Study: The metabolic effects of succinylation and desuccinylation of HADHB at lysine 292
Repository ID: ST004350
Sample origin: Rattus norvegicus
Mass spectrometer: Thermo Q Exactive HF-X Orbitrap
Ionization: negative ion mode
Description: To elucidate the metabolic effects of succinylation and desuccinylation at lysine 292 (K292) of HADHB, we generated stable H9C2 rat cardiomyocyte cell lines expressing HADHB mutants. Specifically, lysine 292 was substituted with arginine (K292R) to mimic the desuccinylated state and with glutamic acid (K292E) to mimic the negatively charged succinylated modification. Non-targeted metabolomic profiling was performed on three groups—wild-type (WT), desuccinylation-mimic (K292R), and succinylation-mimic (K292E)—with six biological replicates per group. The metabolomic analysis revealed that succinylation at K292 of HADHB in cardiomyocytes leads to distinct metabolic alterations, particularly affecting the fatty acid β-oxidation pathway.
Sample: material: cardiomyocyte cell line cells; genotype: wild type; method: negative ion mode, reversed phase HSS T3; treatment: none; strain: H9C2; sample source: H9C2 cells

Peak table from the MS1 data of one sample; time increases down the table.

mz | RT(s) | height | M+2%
163.0754 | 392 | 4.9e5 | -
231.1597 | 393 | 3.7e6 | -
208.0975 | 393 | 3.2e6 | -
413.1974 | 393 | 1.9e6 | -
235.1690 | 393 | 1.5e6 | -
257.2113 | 393 | 1.3e6 | -
142.0499 | 393 | 7.2e5 | -
484.2739 | 393 | 6.9e5 | -
85.0283 | 393 | 6.6e5 | -
75.5576 | 393 | 6.6e5 | -
225.0505 | 394 | 2.0e6 | -
721.5027 | 394 | 9.5e5 | -
133.0129 | 394 | 8.3e5 | -
299.2219 | 394 | 7.9e5 | -
330.7610 | 394 | 7.2e5 | -
348.8997 | 394 | 6.6e5 | -
129.0374 | 394 | 6.5e5 | -
764.6099 | 394 | 6.4e5 | -
767.5348 | 395 | 1.3e6 | -
617.2719 | 395 | 1.0e6 | -
698.5155 | 395 | 1.0e6 | -
219.1388 | 395 | 9.6e5 | -
329.2326 | 395 | 9.1e5 | -
477.3140 | 395 | 9.0e5 | -
316.2566 | 395 | 7.8e5 | -
714.5011 | 395 | 7.3e5 | -
97.0396 | 395 | 7.0e5 | -
432.2913 | 395 | 3.6e6 | -
454.3225 | 395 | 3.2e6 | -
433.2807 | 395 | 1.9e6 | -
325.2010 | 395 | 1.9e6 | -
223.1331 | 395 | 1.7e6 | -
570.3211 | 395 | 1.2e6 | -
237.1485 | 395 | 7.5e5 | -
435.2846 | 395 | 6.1e5 | -
417.3214 | 395 | 5.1e5 | -
241.1801 | 396 | 5.4e6 | -
235.1329 | 396 | 4.6e6 | -
494.2522 | 396 | 2.9e6 | -
346.2262 | 396 | 1.8e6 | -
